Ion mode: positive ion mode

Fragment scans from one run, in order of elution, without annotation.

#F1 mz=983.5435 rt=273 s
[151.0342,3%]
[201.1509,3%]
[215.1300,6%]
[265.0912,3%]
[320.1180,3%]
[378.1574,3%]
[465.2758,3%]
[500.2366,3%]
[502.3118,3%]
[562.2559,3%]
[598.8459,3%]
[606.1596,3%]
[661.2393,3%]
[795.4402,3%]
[928.0137,3%]
[961.4309,3%]
[979.5867,8%]
[980.5090,3%]
[980.5839,5%]
[981.4757,3%]
[981.5620,6%]
[983.5380,100%]

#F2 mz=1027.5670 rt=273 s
[192.0702,2%]
[215.1251,4%]
[216.1310,3%]
[381.1198,3%]
[493.2412,3%]
[504.2829,4%]
[533.3089,3%]
[576.8287,3%]
[579.3470,3%]
[615.1826,3%]
[820.2462,3%]
[838.9976,3%]
[839.4585,3%]
[841.4733,3%]
[947.0701,5%]
[1023.5537,6%]
[1023.6301,9%]
[1024.6287,5%]
[1025.4060,4%]
[1025.5898,5%]
[1025.6176,5%]
[1027.5676,100%]

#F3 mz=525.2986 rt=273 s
[83.0485,42%]
[89.0639,37%]
[95.0859,32%]
[107.0851,35%]
[125.0963,33%]
[139.1138,39%]
[145.1055,32%]
[149.0812,31%]
[189.1066,78%]
[215.1255,91%]
[227.1630,43%]
[265.1801,37%]
[270.1498,34%]
[303.1837,47%]
[399.0992,35%]
[487.3546,31%]
[505.2796,44%]
[522.2759,34%]
[522.3496,91%]
[522.7785,45%]
[523.2883,100%]
[523.3440,53%]

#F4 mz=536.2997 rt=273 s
[93.0688,18%]
[165.1354,17%]
[177.0581,16%]
[215.1254,64%]
[225.1080,13%]
[307.1707,16%]
[309.1697,14%]
[335.1881,17%]
[367.2123,14%]
[378.2283,14%]
[393.2228,23%]
[417.2214,17%]
[419.2422,49%]
[420.2460,22%]
[475.2628,18%]
[515.3247,14%]
[518.2782,18%]
[519.3275,20%]
[533.3105,100%]
[533.3717,33%]
[534.3223,60%]
[534.7983,14%]

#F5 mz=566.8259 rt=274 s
[121.0715,20%]
[123.0801,21%]
[133.0843,21%]
[137.0895,13%]
[147.1147,18%]
[157.1235,14%]
[177.1127,22%]
[191.1476,15%]
[207.1268,15%]
[215.1283,90%]
[239.1464,15%]
[251.1203,22%]
[269.1370,14%]
[277.1812,15%]
[303.1754,13%]
[363.1834,17%]
[553.3379,14%]
[563.2806,20%]
[563.3608,100%]
[564.2798,17%]
[564.3614,85%]
[566.8271,30%]

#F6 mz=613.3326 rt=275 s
[89.0579,5%]
[101.0583,6%]
[133.0860,7%]
[155.1022,4%]
[171.0985,6%]
[189.1070,6%]
[199.1339,9%]
[215.1259,36%]
[216.1329,8%]
[347.2081,9%]
[508.2943,4%]
[525.2819,4%]
[593.3388,6%]
[593.8436,5%]
[594.3397,6%]
[601.3270,5%]
[610.3235,30%]
[610.8322,17%]
[611.3149,20%]
[611.3447,23%]
[611.8280,9%]
[613.3312,100%]

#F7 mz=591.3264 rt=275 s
[125.0931,15%]
[133.0831,17%]
[135.0811,11%]
[151.0718,8%]
[169.1191,11%]
[171.0999,10%]
[187.1108,8%]
[189.1109,11%]
[197.1173,13%]
[206.1232,12%]
[215.1285,100%]
[216.1329,19%]
[221.1360,9%]
[227.1270,15%]
[241.1481,9%]
[259.1497,10%]
[303.1797,13%]
[347.2064,12%]
[431.2215,10%]
[588.3214,9%]
[588.8129,29%]
[589.3188,37%]

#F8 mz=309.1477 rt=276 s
[107.0486,13%]
[141.0729,9%]
[147.0426,21%]
[147.0844,9%]
[161.0580,15%]
[162.0649,38%]
[163.1277,9%]
[166.0958,10%]
[169.0184,9%]
[177.0933,13%]
[192.0947,9%]
[214.0994,11%]
[227.1116,13%]
[229.0873,22%]
[235.0721,35%]
[246.2135,10%]
[267.1087,11%]
[273.1841,11%]
[275.2054,10%]
[307.1472,10%]
[307.2126,9%]
[309.1519,100%]

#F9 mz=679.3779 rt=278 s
[89.0621,12%]
[107.0487,11%]
[109.1022,10%]
[125.0951,26%]
[177.1107,16%]
[189.0522,9%]
[199.1315,21%]
[209.1534,11%]
[215.1267,100%]
[216.1301,17%]
[233.0656,11%]
[321.2235,13%]
[398.1940,9%]
[411.2334,9%]
[469.2711,10%]
[574.3317,14%]
[675.8893,8%]
[676.3599,38%]
[676.8635,27%]
[677.3871,71%]
[677.8461,14%]
[679.3691,98%]

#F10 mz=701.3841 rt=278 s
[97.0975,10%]
[197.1179,9%]
[214.0769,8%]
[215.1281,66%]
[225.1434,8%]
[255.1513,9%]
[268.1110,8%]
[303.1802,9%]
[304.1828,11%]
[335.2219,10%]
[346.2249,8%]
[353.1581,9%]
[376.2261,8%]
[385.1449,8%]
[446.2503,11%]
[562.2680,9%]
[626.0530,8%]
[698.3790,11%]
[698.4099,10%]
[698.8987,21%]
[699.3718,16%]
[701.3808,100%]

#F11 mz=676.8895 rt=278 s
[89.0605,18%]
[93.0687,13%]
[109.0332,9%]
[125.0952,13%]
[143.1079,10%]
[151.1082,9%]
[197.1545,12%]
[199.1329,9%]
[215.1275,100%]
[245.0658,12%]
[307.1382,10%]
[315.2232,11%]
[321.2040,14%]
[507.2985,12%]
[655.3430,9%]
[659.3483,9%]
[660.3829,12%]
[673.3768,43%]
[673.8706,11%]
[674.3557,21%]
[675.3461,24%]
[675.3811,34%]

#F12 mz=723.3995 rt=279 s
[89.0604,20%]
[101.0635,11%]
[133.0850,8%]
[155.1073,11%]
[159.1201,9%]
[177.1043,8%]
[184.0708,19%]
[199.1330,9%]
[200.1389,8%]
[202.1196,8%]
[210.1280,8%]
[215.1277,71%]
[261.1120,8%]
[390.0916,9%]
[393.2092,10%]
[689.1404,10%]
[719.4182,12%]
[720.3817,23%]
[720.9254,45%]
[721.3914,28%]
[721.4311,38%]
[723.3978,100%]

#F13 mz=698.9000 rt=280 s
[89.0601,14%]
[143.1062,18%]
[177.1140,14%]
[189.1097,22%]
[215.1277,100%]
[223.1358,14%]
[249.1545,15%]
[263.0658,15%]
[301.0874,19%]
[303.1786,14%]
[337.1446,14%]
[347.2013,16%]
[355.1798,18%]
[393.2105,20%]
[525.3022,15%]
[597.3591,14%]
[601.3270,14%]
[695.3547,22%]
[696.3842,30%]
[696.9631,17%]
[697.3488,29%]
[698.8958,29%]

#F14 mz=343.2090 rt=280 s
[109.0995,4%]
[112.1168,4%]
[113.0965,3%]
[137.0953,14%]
[138.0427,4%]
[159.1291,4%]
[193.1159,3%]
[205.0837,4%]
[207.1387,5%]
[221.0748,3%]
[235.1346,4%]
[240.2306,5%]
[247.2419,4%]
[276.1442,5%]
[279.2304,4%]
[294.1566,3%]
[306.2125,4%]
[330.1877,4%]
[341.1831,8%]
[341.2186,5%]
[341.2583,4%]
[343.2107,100%]

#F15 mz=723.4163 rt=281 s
[89.0585,29%]
[153.0834,21%]
[154.1237,20%]
[184.0718,74%]
[199.1317,29%]
[215.1270,85%]
[217.1342,24%]
[241.1517,20%]
[291.1492,20%]
[313.1744,22%]
[335.2107,21%]
[397.1979,29%]
[553.0636,21%]
[613.8813,23%]
[720.2611,21%]
[720.3843,38%]
[720.4592,30%]
[720.8483,21%]
[720.9191,69%]
[721.3679,44%]
[721.4340,100%]
[721.9066,38%]

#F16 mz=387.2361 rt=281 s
[79.0566,5%]
[91.0533,8%]
[133.1039,6%]
[138.0239,4%]
[143.0939,5%]
[161.0777,4%]
[183.0326,4%]
[183.1328,4%]
[187.1113,5%]
[207.1216,4%]
[216.1109,5%]
[263.1559,4%]
[267.1580,5%]
[277.0906,4%]
[296.1362,5%]
[305.0826,4%]
[351.1317,4%]
[353.2357,4%]
[370.9441,4%]
[380.1542,5%]
[385.2607,7%]
[387.2353,100%]

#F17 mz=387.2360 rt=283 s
[91.0477,4%]
[99.0781,3%]
[121.1012,3%]
[134.1024,4%]
[147.1159,4%]
[159.0746,4%]
[167.1431,6%]
[173.1319,4%]
[217.0449,4%]
[248.1544,5%]
[273.0284,4%]
[305.1619,6%]
[349.1390,4%]
[349.1639,4%]
[351.1477,4%]
[369.1517,4%]
[371.1751,5%]
[385.1876,4%]
[385.2390,6%]
[385.2920,5%]
[385.3570,4%]
[387.2347,100%]

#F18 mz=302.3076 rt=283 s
[97.1015,5%]
[107.0649,5%]
[109.1025,6%]
[116.1039,9%]
[117.0903,8%]
[125.1216,9%]
[134.1160,14%]
[137.0586,12%]
[149.0979,6%]
[149.1292,8%]
[154.0412,9%]
[157.1008,7%]
[173.1343,8%]
[179.0407,6%]
[181.0518,7%]
[189.1684,7%]
[213.0828,7%]
[234.1136,10%]
[235.0106,8%]
[273.0286,6%]
[285.2074,8%]
[302.3040,100%]

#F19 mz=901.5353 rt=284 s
[189.0515,8%]
[213.1069,7%]
[261.1199,7%]
[284.1005,6%]
[285.1161,8%]
[307.1552,6%]
[317.2012,7%]
[371.1857,7%]
[377.1327,7%]
[435.2446,8%]
[447.2204,7%]
[551.2611,8%]
[589.2853,7%]
[599.3117,7%]
[731.4059,7%]
[881.5472,8%]
[897.4084,8%]
[897.5009,8%]
[899.0310,8%]
[899.4477,11%]
[899.5505,7%]
[901.5319,100%]

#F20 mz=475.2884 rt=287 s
[81.0326,4%]
[86.0696,2%]
[105.0714,5%]
[133.0802,3%]
[149.0941,5%]
[161.0979,2%]
[171.1404,6%]
[172.1345,4%]
[210.0860,3%]
[255.0968,3%]
[265.0896,3%]
[266.2039,2%]
[355.2322,3%]
[386.2075,3%]
[423.2260,3%]
[448.7095,3%]
[455.2849,3%]
[457.2768,3%]
[459.2285,4%]
[473.2463,10%]
[473.3661,3%]
[475.2875,100%]

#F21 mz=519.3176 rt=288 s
[89.0578,5%]
[101.0616,6%]
[109.0637,5%]
[123.0774,6%]
[133.0903,6%]
[169.1239,5%]
[171.1357,5%]
[213.1718,4%]
[217.1442,8%]
[263.0783,6%]
[277.1898,4%]
[307.1439,5%]
[359.2432,9%]
[363.2095,8%]
[439.2170,5%]
[483.2303,5%]
[485.3243,5%]
[502.3648,5%]
[503.2932,11%]
[516.3049,6%]
[517.3110,57%]
[519.3206,100%]

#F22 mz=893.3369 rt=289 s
[137.0557,11%]
[145.0263,25%]
[177.0533,100%]
[178.0597,19%]
[179.0666,8%]
[188.0892,8%]
[201.0526,10%]
[203.1060,17%]
[214.9544,7%]
[215.1295,13%]
[221.1161,10%]
[315.1205,9%]
[333.6548,8%]
[355.1166,31%]
[411.2315,8%]
[419.2452,7%]
[533.2568,9%]
[889.4790,11%]
[889.5396,12%]
[890.5158,12%]
[891.4736,13%]
[891.5182,24%]

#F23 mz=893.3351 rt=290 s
[89.0584,6%]
[137.0601,15%]
[177.0530,100%]
[178.0590,9%]
[204.1039,6%]
[215.1298,9%]
[247.0625,8%]
[298.1568,7%]
[301.0907,8%]
[345.1801,8%]
[355.1169,21%]
[433.2047,9%]
[435.1565,7%]
[479.3091,7%]
[513.1901,8%]
[585.8445,6%]
[695.6263,7%]
[769.3062,6%]
[889.5034,8%]
[890.4988,8%]
[891.4701,10%]
[891.5381,16%]

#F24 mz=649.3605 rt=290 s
[89.0586,16%]
[133.0886,43%]
[149.0901,20%]
[159.1153,17%]
[163.1092,19%]
[165.0889,16%]
[167.1073,17%]
[171.1394,43%]
[199.1285,29%]
[215.1241,29%]
[229.1346,22%]
[369.2048,27%]
[471.1729,16%]
[629.3166,16%]
[629.3502,18%]
[646.3606,30%]
[646.3876,26%]
[646.4309,22%]
[646.8738,22%]
[647.3478,35%]
[647.4011,26%]
[649.3670,100%]

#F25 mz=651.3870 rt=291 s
[109.1035,6%]
[133.0893,6%]
[177.1130,10%]
[199.1331,14%]
[211.0664,7%]
[215.1295,14%]
[227.1250,7%]
[229.1425,6%]
[251.1201,7%]
[305.1649,8%]
[348.1832,6%]
[353.2025,6%]
[635.3942,6%]
[640.3800,6%]
[647.8628,11%]
[648.2896,8%]
[648.3553,25%]
[648.4112,10%]
[648.8469,13%]
[649.3625,79%]
[649.8562,31%]
[651.3873,100%]

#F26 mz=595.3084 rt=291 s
[123.0416,18%]
[125.0963,21%]
[133.0875,37%]
[145.1089,10%]
[161.0952,11%]
[163.1135,15%]
[171.1354,22%]
[183.1007,12%]
[207.1329,10%]
[215.1205,10%]
[249.1493,11%]
[277.1836,12%]
[302.1816,11%]
[303.1759,10%]
[361.2152,10%]
[408.2032,11%]
[409.2177,11%]
[575.3352,10%]
[586.3231,11%]
[592.3679,21%]
[593.3289,69%]
[595.3159,100%]

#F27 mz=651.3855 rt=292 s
[133.0837,15%]
[171.1008,12%]
[177.1116,8%]
[188.1042,7%]
[239.1632,7%]
[247.0861,10%]
[305.1483,10%]
[328.2490,7%]
[333.1895,8%]
[341.1412,9%]
[369.2306,12%]
[377.2465,7%]
[417.2208,7%]
[537.3050,9%]
[595.3391,7%]
[612.9057,13%]
[648.3705,17%]
[648.8624,13%]
[648.8962,10%]
[649.3650,62%]
[649.8472,23%]
[651.3936,100%]

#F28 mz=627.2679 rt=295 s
[125.0952,12%]
[149.0988,13%]
[215.1224,21%]
[227.0581,31%]
[227.1283,25%]
[231.0563,19%]
[255.1561,14%]
[263.0848,13%]
[310.2029,12%]
[321.2414,14%]
[453.1770,27%]
[571.4016,17%]
[607.3534,15%]
[609.3444,15%]
[623.0347,18%]
[624.0329,100%]
[624.3051,30%]
[624.3472,18%]
[625.0287,21%]
[625.3145,41%]
[625.3499,20%]
[627.2667,71%]

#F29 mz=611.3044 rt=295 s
[89.0611,5%]
[99.0454,4%]
[101.0646,6%]
[112.0799,5%]
[197.0789,6%]
[211.0836,4%]
[215.1289,8%]
[227.1276,4%]
[239.1612,4%]
[243.1612,4%]
[258.1552,4%]
[333.2113,5%]
[423.2008,16%]
[437.2169,7%]
[579.3200,5%]
[592.8675,5%]
[608.3414,9%]
[608.8195,4%]
[609.2818,9%]
[609.3162,15%]
[609.3802,7%]
[611.3074,100%]

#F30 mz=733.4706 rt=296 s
[99.0799,10%]
[151.0753,11%]
[181.1171,10%]
[185.1375,9%]
[189.0862,12%]
[237.1486,9%]
[321.2413,10%]
[323.2635,10%]
[421.2579,13%]
[431.2412,10%]
[438.1821,9%]
[509.3411,9%]
[524.3430,11%]
[633.3124,11%]
[651.3811,12%]
[713.4265,16%]
[722.4069,11%]
[729.8966,12%]
[730.3762,18%]
[730.4434,18%]
[731.4336,62%]
[733.4800,100%]
